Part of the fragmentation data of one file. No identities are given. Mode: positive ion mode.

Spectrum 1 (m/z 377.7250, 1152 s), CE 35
m/z: 369.7262 369.1944 354.7344 319.1462 265.1716 243.1575 221.1435 199.1295 177.1155 133.0878
Abund: 752 897 736 634 442 529 999 845 768 499

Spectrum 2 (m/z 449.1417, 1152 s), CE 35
m/z: 274.0207 273.0361
Abund: 50 999

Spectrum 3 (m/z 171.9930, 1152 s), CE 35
m/z: 166.9921 154.1265 149.9646 148.9807 143.0891 131.9723 131.9329 129.0729 112.9583 89.0726
Abund: 102 38 53 999 110 43 71 66 64 48

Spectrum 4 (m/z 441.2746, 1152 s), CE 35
m/z: 423.1291 396.2532 315.1803 313.1991 312.1957 294.1852 265.1774 265.1413 265.1069 213.1512
Abund: 48 112 35 143 999 128 72 51 42 59

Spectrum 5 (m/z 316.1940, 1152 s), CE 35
m/z: 300.1821 300.1597 299.1784 299.1565 299.1170 271.1267 253.1340 253.1169 239.1562 203.0761
Abund: 98 100 921 999 97 152 112 115 86 156

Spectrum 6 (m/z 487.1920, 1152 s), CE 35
m/z: 391.1526 329.0773 329.0530 312.1347 311.1692 252.1376 252.1208 251.1341 234.1261 215.1114
Abund: 34 101 47 41 47 94 44 999 69 58

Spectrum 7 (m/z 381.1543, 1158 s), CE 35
m/z: 364.1596 345.1445 335.1596 317.1481 317.1242 299.1364 299.1148 178.1341 177.1208 159.1196
Abund: 109 119 209 201 110 136 72 84 999 334

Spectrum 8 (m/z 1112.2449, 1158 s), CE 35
m/z: 1081.7604 1081.5598 1081.3597 1081.1593 1080.9598 1080.7594 1080.5601 1080.3590 861.1241 860.7902
Abund: 157 333 583 843 999 948 602 183 150 183

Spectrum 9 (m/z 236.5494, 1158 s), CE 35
m/z: 234.0467 225.0415 219.1381 219.1019 216.0362 213.9225 209.0960 177.1273 135.0804 104.0707
Abund: 647 999 510 376 380 132 226 354 132 274

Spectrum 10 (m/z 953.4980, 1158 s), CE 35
m/z: 901.7961 901.6299 901.4638 901.2980 901.1324 900.9676 900.8020 900.6378 900.4760 565.2622
Abund: 63 154 308 525 787 999 932 641 202 44

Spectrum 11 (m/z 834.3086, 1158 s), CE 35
m/z: 810.7080 810.5659 810.4244 772.8279 772.6847 772.5425 772.4002 772.2584 772.1165 771.9774
Abund: 182 241 213 328 558 862 998 999 659 213

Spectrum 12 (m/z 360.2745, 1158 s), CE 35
m/z: 342.1855 301.1736 284.2019 284.1816 283.1782 283.1567 255.1656 181.1623 181.1520 163.1511
Abund: 73 68 181 97 999 112 152 388 148 260

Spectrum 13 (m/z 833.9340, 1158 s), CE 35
m/z: 810.7092 810.5668 810.4250 772.8275 772.6848 772.5430 772.4013 772.2597 772.1186 771.9786
Abund: 191 210 197 310 556 831 999 975 581 174

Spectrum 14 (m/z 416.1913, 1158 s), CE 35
m/z: 382.1393 381.1364 363.1559 363.1268 205.1267 205.1144 177.1310
Abund: 39 999 24 63 52 21 33

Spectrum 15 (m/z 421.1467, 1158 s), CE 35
m/z: 404.1539 404.1200 385.1388 375.1543 359.1585 341.1202 323.1354 312.1381 311.1117 287.1335
Abund: 408 246 150 191 184 548 159 131 570 999

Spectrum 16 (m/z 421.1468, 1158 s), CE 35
m/z: 246.0125 245.0693
Abund: 101 999

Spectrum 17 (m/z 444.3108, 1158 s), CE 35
m/z: 426.3158 426.2648 382.3239 373.3056 370.2869 370.2568 356.2704 356.2417 251.1341 150.1302
Abund: 315 142 163 192 999 139 485 282 147 160

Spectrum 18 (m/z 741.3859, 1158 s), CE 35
m/z: 704.4168 703.4137 675.4187 670.3438 669.8417 634.3381 590.3300 566.2649 565.2617 547.2513
Abund: 342 879 172 382 494 143 168 299 999 383

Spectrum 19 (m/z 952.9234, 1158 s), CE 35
m/z: 901.7947 901.6285 901.4627 901.2973 901.1321 900.9680 900.8027 900.6392 900.4766 565.2624
Abund: 62 147 310 545 804 999 963 618 208 42

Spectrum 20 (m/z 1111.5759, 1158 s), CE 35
m/z: 1081.7604 1081.5599 1081.3597 1081.1595 1080.9601 1080.7600 1080.5608 1080.3595 861.1243 860.7905
Abund: 148 315 579 817 999 937 612 193 160 203

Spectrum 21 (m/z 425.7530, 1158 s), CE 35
m/z: 417.7410 417.2395 407.1334 403.7106 403.2088 276.1556 254.1425 249.1104 232.1294 210.1162
Abund: 362 999 46 24 62 28 36 71 50 35

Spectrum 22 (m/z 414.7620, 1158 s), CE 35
m/z: 406.7503 406.2484 384.2353 362.2224 265.1646 243.1515 221.1384 199.1253 177.1122 133.0860
Abund: 222 999 51 52 48 67 175 95 98 79

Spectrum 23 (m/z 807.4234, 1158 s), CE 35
m/z: 788.4295 773.1149 772.9697 772.8274 772.6847 772.5427 772.4008 772.2588 772.1173 771.9770
Abund: 66 65 155 301 557 805 999 987 646 229

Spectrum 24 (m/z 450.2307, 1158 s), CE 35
m/z: 434.2236 434.1856 433.2203 433.1826 431.3511 330.2246 330.1996 329.2413 329.2213 329.1963
Abund: 40 25 215 135 33 140 79 55 999 120

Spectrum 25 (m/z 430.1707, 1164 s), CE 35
m/z: 403.1420 395.1145 378.1393 359.1243 253.1476 253.1307 219.1066 191.1108 159.0316 141.0204
Abund: 38 999 37 36 78 39 81 54 139 79

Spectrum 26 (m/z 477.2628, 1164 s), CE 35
m/z: 418.2049 418.1687 373.2002 372.1967 348.2316 348.2041 330.1584 288.1712 270.1597 255.1487
Abund: 164 98 112 999 135 78 181 149 148 107

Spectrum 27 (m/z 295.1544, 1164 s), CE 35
m/z: 277.1726 277.1530 277.1337 277.1139 259.1418 259.1240 251.1338 213.1338 213.1208 147.1204
Abund: 150 965 999 159 195 188 148 169 161 376

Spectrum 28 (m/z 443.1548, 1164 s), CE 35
m/z: 426.1633 426.1261 408.1518 407.1484 267.1298 267.1116 249.1186 249.1020 231.1070 221.1223
Abund: 520 318 155 999 511 228 385 173 290 228

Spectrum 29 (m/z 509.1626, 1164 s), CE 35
m/z: 334.0413 334.0069 333.0846
Abund: 27 29 999

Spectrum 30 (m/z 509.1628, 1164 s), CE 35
m/z: 334.0355 334.0143 333.0795
Abund: 29 27 999

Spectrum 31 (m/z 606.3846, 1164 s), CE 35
m/z: 588.3403 574.4282 574.3837 574.3261 556.3169 538.3602 538.3080 381.2091 307.1995 289.1877
Abund: 48 59 999 684 77 63 43 57 33 25

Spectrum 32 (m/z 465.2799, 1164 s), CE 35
m/z: 450.1655 447.2366 392.1610 349.0953 341.1469 340.1419 307.0854 303.0837 299.1389 289.1416
Abund: 351 380 192 178 500 222 372 186 203 999

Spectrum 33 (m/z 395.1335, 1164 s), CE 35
m/z: 378.1394 377.1051 360.1277 341.1127 331.1281 331.1027 313.1164 313.0932 173.0993 145.1034
Abund: 710 722 514 695 922 508 965 537 999 661

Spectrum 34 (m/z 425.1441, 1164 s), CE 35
m/z: 408.1521 408.1171 389.1370 389.1042 250.1227 221.1225 207.1062 203.1112 203.0990 189.0951
Abund: 999 587 730 437 264 588 593 712 300 248

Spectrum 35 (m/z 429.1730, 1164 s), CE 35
m/z: 395.0602 254.0241 253.1030
Abund: 80 91 999

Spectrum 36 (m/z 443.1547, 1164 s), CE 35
m/z: 426.1634 426.1263 425.1228 408.1520 407.1485 267.1298 267.1117 249.1186 231.1070 221.1223
Abund: 81 120 999 69 156 223 109 100 126 106

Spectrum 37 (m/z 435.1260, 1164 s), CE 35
m/z: 418.1339 418.0983 417.0950 389.1343 373.1387 359.1222 337.1154 301.1135 260.1043 259.1009
Abund: 79 48 446 56 43 31 45 43 70 999

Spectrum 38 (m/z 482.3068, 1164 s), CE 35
m/z: 473.7930 466.2825 465.7813 465.2798 465.1374 437.1120 373.1260 307.1880 307.1505 307.1155
Abund: 277 138 521 999 99 28 28 40 33 137

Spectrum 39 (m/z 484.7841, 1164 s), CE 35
m/z: 476.7724 476.2708 467.1076 462.7420 462.2403 454.2577 432.2447 327.0781 309.2036 309.1676
Abund: 269 999 40 59 140 61 59 67 52 66

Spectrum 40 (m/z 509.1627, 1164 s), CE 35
m/z: 334.0280 333.0634
Abund: 42 999

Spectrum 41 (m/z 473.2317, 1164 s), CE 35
m/z: 344.1889 312.2169 305.1859 298.1414 297.1675 296.1856 252.1311 251.1278 167.1067 164.0376
Abund: 118 114 260 112 390 363 95 999 49 90

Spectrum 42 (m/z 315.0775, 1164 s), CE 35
m/z: 297.2213 297.1237 187.0233 186.0195
Abund: 30 23 32 999

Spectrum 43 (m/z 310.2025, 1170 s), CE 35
m/z: 252.1396 252.1227 168.1145 157.0536 149.0997 144.1054 131.0885 107.0877 93.0717 85.0300
Abund: 598 620 169 158 999 111 271 135 205 102

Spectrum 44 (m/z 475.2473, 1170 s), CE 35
m/z: 346.1889 314.2423 299.2134 298.1885 254.1534 254.1365 253.1331 169.1256 164.0406 151.1144
Abund: 135 294 74 412 190 91 999 168 199 84

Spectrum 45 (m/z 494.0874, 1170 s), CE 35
m/z: 476.0773 414.0756 404.0920 379.0832 378.0753 337.0731 336.0641 319.0625 318.1699 318.0539
Abund: 130 144 299 175 252 999 688 429 452 241

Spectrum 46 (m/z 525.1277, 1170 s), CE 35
m/z: 465.1249 464.2824 368.1223 367.1187 367.0893 349.2097 349.1825 349.1110 349.0803 330.2246
Abund: 114 116 103 999 591 178 101 356 261 164

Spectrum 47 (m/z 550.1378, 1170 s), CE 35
m/z: 532.3112 375.2509 375.2143 375.1085 374.2008 374.1055 373.2345 373.1983 314.0844 180.0477
Abund: 51 50 109 179 45 999 140 120 266 639

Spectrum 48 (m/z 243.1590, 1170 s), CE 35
m/z: 142.0591 141.0349 123.0802 113.1123 84.9686
Abund: 22 346 137 118 999

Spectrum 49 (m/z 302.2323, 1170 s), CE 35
m/z: 243.1259
Abund: 999

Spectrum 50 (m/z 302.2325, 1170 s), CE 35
m/z: 297.1009 285.1849 280.0938 279.0904 275.0955 261.0798 244.1625 243.1591 233.0849 123.1168
Abund: 71 30 34 281 138 123 73 999 38 287

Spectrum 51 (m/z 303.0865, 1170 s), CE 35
m/z: 285.1951 285.1746 285.0861 257.1815 180.1068 180.0967 179.0286 178.0630 178.0528 153.0221
Abund: 210 229 353 167 290 275 999 219 204 205

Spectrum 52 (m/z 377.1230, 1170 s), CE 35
m/z: 360.1278 359.1245 359.0959 349.1395 349.1101 303.0994 220.1101 219.1066 191.1106 173.0994
Abund: 24 170 25 33 34 193 87 999 26 124

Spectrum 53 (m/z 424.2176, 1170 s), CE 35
m/z: 407.1488 390.1979 389.1943 389.1617 371.1828 249.1177 231.1648 231.1499 195.1421 149.1350
Abund: 239 140 999 595 93 122 188 89 114 103

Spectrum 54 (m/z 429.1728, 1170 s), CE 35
m/z: 395.0630 254.0478 254.0392 253.0767
Abund: 80 23 21 999

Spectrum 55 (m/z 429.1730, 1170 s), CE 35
m/z: 395.0329 254.0416 253.1110
Abund: 26 25 999

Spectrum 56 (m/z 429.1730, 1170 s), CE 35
m/z: 395.0594 254.0301 253.0906
Abund: 23 95 999

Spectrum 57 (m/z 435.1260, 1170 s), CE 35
m/z: 418.1340 418.0984 417.0950 389.1343 389.1023 373.1386 337.1154 302.1169 301.0914 260.1044
Abund: 282 172 332 388 234 276 197 186 999 329

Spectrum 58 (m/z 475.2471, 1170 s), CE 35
m/z: 346.1887 314.2421 299.2131 298.2099 298.1884 254.1363 253.1499 169.1253 164.0404 151.1142
Abund: 30 33 35 33 175 25 999 24 97 40

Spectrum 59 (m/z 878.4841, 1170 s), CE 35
m/z: 819.9563 819.4554 818.9541 810.9433 810.4433 805.4583 804.9567 614.3506 500.3075 387.2238
Abund: 307 878 999 420 558 330 384 591 276 748

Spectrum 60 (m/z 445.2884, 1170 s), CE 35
m/z: 437.2764 436.7748 429.2642 428.7633 428.2610 385.1171 287.1164 270.1111 269.1723 269.0797
Abund: 253 999 86 288 486 29 33 31 29 49

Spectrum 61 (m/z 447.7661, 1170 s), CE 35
m/z: 439.7541 439.2525 430.3312 425.2218 272.1643 271.1439 271.0955 254.1424 232.1294 210.1162
Abund: 272 999 32 54 142 54 64 59 63 51

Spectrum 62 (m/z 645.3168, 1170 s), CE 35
m/z: 614.2936 613.2901 479.2254 478.2219 465.2099 464.2063 460.2114 446.1957 316.1540 182.1175
Abund: 165 917 172 970 160 999 205 270 931 823

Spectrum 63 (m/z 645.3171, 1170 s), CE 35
m/z: 613.2903 478.2224 477.1868 468.2403 464.2066 446.1957 316.1542 302.1580 301.1546 182.1175
Abund: 928 942 271 370 999 264 822 348 602 826

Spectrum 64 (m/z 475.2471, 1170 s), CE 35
m/z: 346.2157 346.1888 314.2422 299.2134 298.1884 254.1534 254.1364 169.1255 164.0405 151.1143
Abund: 539 301 647 193 999 447 211 375 475 187

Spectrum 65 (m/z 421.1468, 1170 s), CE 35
m/z: 246.0139 245.0487 245.0443
Abund: 47 457 999

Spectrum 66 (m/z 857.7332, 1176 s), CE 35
m/z: 839.4086 772.4022 757.3966 756.8956 681.3958 681.2169 657.2343 532.2876 292.1024 274.0919
Abund: 120 83 148 999 182 134 117 113 135 371

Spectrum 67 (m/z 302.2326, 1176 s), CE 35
m/z: 244.0905 243.1136 141.0320
Abund: 87 999 22

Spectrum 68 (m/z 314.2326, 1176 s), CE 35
m/z: 297.1010 256.1711 256.1539 242.1159 242.1001 241.1124 153.1311 153.1233 136.1233 135.1198
Abund: 64 335 342 306 300 626 117 99 73 999

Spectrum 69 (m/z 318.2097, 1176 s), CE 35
m/z: 302.1978 302.1754 301.1942 284.1862 284.1657 273.1423 223.1621 205.1648 205.1524 187.1533
Abund: 105 106 999 87 89 221 442 73 70 67

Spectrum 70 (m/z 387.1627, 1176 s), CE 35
m/z: 371.2274 370.1268 369.1334 343.2022 308.2368 274.1591 212.1341 211.1676 211.1305 195.1014
Abund: 628 40 35 35 31 34 75 90 999 46

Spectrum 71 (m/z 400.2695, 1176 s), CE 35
m/z: 323.1852 310.0863 276.1229 225.1462 225.1101 224.1350 221.1537 203.1430 175.1481 161.1326
Abund: 306 249 353 999 303 164 427 298 216 299

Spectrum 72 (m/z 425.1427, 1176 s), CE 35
m/z: 407.1336 407.0575 383.0802 365.0693 353.0469 335.0364 250.1123 249.1463 249.1099 231.1014
Abund: 222 99 198 158 264 152 66 159 999 69

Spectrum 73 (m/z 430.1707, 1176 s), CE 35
m/z: 396.1512 377.1362 377.1053 331.1278 255.1478 255.1295 220.1101 220.0964 219.1065 192.1139
Abund: 60 230 135 40 53 197 106 45 999 63

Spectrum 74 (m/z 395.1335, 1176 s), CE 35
m/z: 378.1396 360.1280 349.1121 341.1128 331.1280 313.1165 192.1140 191.1105 173.0993 145.1035
Abund: 45 31 40 39 57 50 28 999 53 35

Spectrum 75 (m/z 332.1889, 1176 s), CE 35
m/z: 316.1752 316.1517 315.1720 315.1486 297.1605 297.1389 287.1394 269.1280 237.1544 206.0442
Abund: 107 56 999 249 51 44 58 46 93 40

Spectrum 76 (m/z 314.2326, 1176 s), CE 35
m/z: 297.2109 256.1711 256.1538 255.1505 242.1160 242.1000 241.1124 241.0967 153.1311 135.1198
Abund: 21 86 86 999 43 38 63 45 64 27

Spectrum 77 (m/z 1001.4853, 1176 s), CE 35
m/z: 905.1212 851.4379 851.1039 850.7697 850.4355 771.0647 770.7299 717.0454 716.7115 716.3771
Abund: 397 593 999 946 421 302 376 326 527 433

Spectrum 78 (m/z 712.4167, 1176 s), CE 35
m/z: 699.3777 694.8988 647.3678 646.8689 626.3864 514.3058 513.3026 399.2600 286.1760 229.1545
Abund: 376 184 223 221 368 233 943 442 999 752

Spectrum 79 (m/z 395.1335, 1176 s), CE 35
m/z: 378.1396 349.1394 349.1121 341.1128 331.1280 313.1165 219.1066 192.1140 173.0993 145.1035
Abund: 696 731 845 720 999 783 552 967 824 524

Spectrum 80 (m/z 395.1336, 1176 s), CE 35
m/z: 378.1397 349.1122 341.1128 331.1281 313.1166 192.1140 192.1029 191.0995 173.0994 145.1035
Abund: 110 135 108 171 126 102 83 999 127 85

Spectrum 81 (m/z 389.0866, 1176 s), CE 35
m/z: 371.2402 214.0496 213.0471
Abund: 26 41 999

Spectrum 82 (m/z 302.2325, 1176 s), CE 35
m/z: 244.0616 243.0738 141.0462
Abund: 37 999 49

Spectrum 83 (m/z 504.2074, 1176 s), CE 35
m/z: 311.1582 294.1502 294.1289 293.1258 261.1190 198.0886 197.0851 197.0734 185.0845 153.0571
Abund: 50 189 99 999 43 32 388 155 57 35

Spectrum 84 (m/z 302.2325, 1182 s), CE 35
m/z: 244.0832 243.1325
Abund: 79 999

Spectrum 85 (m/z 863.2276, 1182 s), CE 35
m/z: 845.2648 845.1600 827.2513 827.1513 687.2290 669.2179 669.1439 451.1082 451.0674 391.0833
Abund: 999 724 626 470 915 468 326 561 350 325

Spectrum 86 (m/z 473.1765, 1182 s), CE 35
m/z: 395.1144 315.1573 315.0610 297.1753 297.1535 297.1308 297.0586 297.0293 219.1065 191.1106
Abund: 611 166 172 531 999 307 418 165 190 138

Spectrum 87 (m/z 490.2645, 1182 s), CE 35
m/z: 473.2214 473.1777 455.2083 455.1680 431.2072 431.1694 314.2420 297.1782 261.0496 255.1486
Abund: 610 371 999 639 753 455 340 404 666 879

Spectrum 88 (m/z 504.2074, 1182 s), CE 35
m/z: 311.1578 294.1500 294.1288 293.1467 197.0849 197.0734 185.0845
Abund: 26 98 50 999 211 83 31

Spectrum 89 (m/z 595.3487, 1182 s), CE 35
m/z: 471.1941 470.2595 345.2095
Abund: 192 999 55

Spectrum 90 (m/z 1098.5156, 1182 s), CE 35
m/z: 1075.0642 1074.5635 1074.0602 1002.4901 1002.1523 1001.8201 973.0234 851.1026 850.7699 850.4357
Abund: 710 987 976 685 681 750 721 919 999 666

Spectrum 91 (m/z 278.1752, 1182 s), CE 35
m/z: 265.0553 261.1577 260.1558 255.0774 237.0659 237.0506 168.1429 149.0634 87.1014 86.0964
Abund: 34 42 182 93 40 39 63 42 52 999

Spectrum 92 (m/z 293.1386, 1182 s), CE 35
m/z: 276.1305 276.1112 275.1364 275.1174 261.1033 247.1246 220.1118 220.0981 197.0865 197.0749
Abund: 440 534 369 486 276 999 354 331 331 322

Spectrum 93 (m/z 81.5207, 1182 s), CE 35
m/z: 79.0180 70.0129 61.0076 56.9650
Abund: 999 414 64 143

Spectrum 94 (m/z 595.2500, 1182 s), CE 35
m/z: 555.1538 554.1599 550.1495 535.1861 506.1958 420.2207 419.2175 305.1860 293.1860 180.1019
Abund: 32 31 37 31 48 149 999 274 147 190

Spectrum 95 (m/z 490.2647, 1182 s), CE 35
m/z: 431.2073 431.1695 325.1624 314.2422 261.0674 261.0498 255.1657 255.1487 243.0560 243.0401
Abund: 290 178 149 999 571 276 465 415 402 191

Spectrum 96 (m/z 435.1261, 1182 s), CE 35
m/z: 418.1342 418.0983 417.0950 399.1193 389.1343 373.1385 356.1306 301.1137 260.1044 259.0835
Abund: 126 108 900 93 82 104 80 243 88 999

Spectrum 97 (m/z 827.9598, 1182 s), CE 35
m/z: 725.4554 713.8862 705.3754 685.8766 685.3751 628.8329 626.3869 513.3030 399.2600 286.1762
Abund: 379 411 325 508 739 285 487 891 434 999

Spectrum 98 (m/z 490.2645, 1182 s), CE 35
m/z: 473.2777 473.2339 431.2071 314.2421 314.2186 261.0672 261.0496 255.1655 255.1485 243.0559
Abund: 735 460 512 903 493 734 353 999 475 372

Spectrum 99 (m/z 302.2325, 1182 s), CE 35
m/z: 244.0863 244.0736 243.0808
Abund: 37 36 999

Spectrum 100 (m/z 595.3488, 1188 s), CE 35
m/z: 471.2429 470.3168 470.2831 345.1918
Abund: 27 54 999 60

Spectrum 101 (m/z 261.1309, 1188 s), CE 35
m/z: 243.1743 243.1379 243.1015 237.9085 233.1171 229.0859 219.8977 217.0859 216.1127 215.1067
Abund: 515 999 960 620 704 435 497 815 284 261

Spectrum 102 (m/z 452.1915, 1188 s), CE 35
m/z: 277.0702 276.1296
Abund: 137 999

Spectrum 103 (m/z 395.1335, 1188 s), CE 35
m/z: 378.2221 378.1918 377.2564 377.1365 359.0960 349.1395 331.1281 235.1386 219.1064 192.1140
Abund: 360 189 198 999 354 184 155 187 344 229

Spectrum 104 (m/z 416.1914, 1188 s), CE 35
m/z: 381.1678 363.1268 357.1338 335.1596 335.1337 283.1298 283.1096 223.1241 205.1268 178.1342
Abund: 512 999 272 840 467 545 278 711 601 419

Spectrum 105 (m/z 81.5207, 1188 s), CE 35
m/z: 79.0183 76.5151 70.0129 67.5098 56.9651
Abund: 472 186 48 124 999

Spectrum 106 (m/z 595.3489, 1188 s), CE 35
m/z: 470.2402
Abund: 999

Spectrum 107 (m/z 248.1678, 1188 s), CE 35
m/z: 232.0195 231.0711
Abund: 65 999

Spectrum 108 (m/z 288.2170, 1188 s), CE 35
m/z: 230.1542 230.1395 229.1361 204.0797 204.0674 203.0641 152.1108 137.0629 127.1145 85.0275
Abund: 75 73 906 104 60 999 31 75 24 135

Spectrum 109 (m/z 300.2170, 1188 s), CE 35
m/z: 242.1548 242.1387 171.0697 157.1263 144.1054 140.1184 121.1038 111.1191 95.0873 85.0299
Abund: 896 872 999 535 215 256 396 759 152 485

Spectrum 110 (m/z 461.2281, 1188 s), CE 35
m/z: 444.1586 433.2229 402.1541 384.1379 318.1333 303.0861 281.1746 207.0915 202.0578 201.0545
Abund: 103 257 326 100 138 334 114 270 88 999

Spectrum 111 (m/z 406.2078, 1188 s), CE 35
m/z: 390.1377 389.1790 371.1691 322.0743 231.1355 231.0996 231.0632 213.1485 195.1380 177.1273
Abund: 218 937 308 440 694 546 210 640 999 217

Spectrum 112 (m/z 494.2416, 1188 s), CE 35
m/z: 369.1442 337.0735 319.2128 319.1527 318.2095 318.1718 318.1345 301.1831 283.1726 223.1692
Abund: 88 93 103 76 999 125 82 257 151 106

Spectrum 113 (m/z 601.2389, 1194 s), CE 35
m/z: 584.2578 583.1950 539.2615 539.2092 528.2279 528.1763 527.1735 510.2160 509.2127 366.1305
Abund: 290 999 97 66 68 47 943 53 56 141

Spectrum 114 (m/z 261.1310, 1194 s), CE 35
m/z: 249.0784 249.0620 243.1300 243.1092 243.0934 237.9162 237.9006 219.9047 219.8911 165.0954
Abund: 408 417 999 261 269 255 260 284 267 284

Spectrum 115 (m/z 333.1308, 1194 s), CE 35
m/z: 315.2056 314.2292 314.2056 296.2178 284.2172 273.2198 272.2165 271.2131 254.2052 254.1881
Abund: 76 91 218 266 120 128 999 127 174 82

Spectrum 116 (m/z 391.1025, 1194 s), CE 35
m/z: 373.2357 373.1997 373.1649 350.0811 349.0967 333.1021 331.0858 311.1393 216.0738 215.0702
Abund: 24 117 58 42 86 49 26 65 105 999

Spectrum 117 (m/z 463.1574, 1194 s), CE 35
m/z: 288.0102 287.0779
Abund: 105 999

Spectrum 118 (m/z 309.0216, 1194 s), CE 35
m/z: 309.0215 304.0161 291.1952 291.1742 291.1581 291.1232 287.0089 286.0055 268.9984 267.9950
Abund: 123 188 126 213 92 109 71 999 69 960
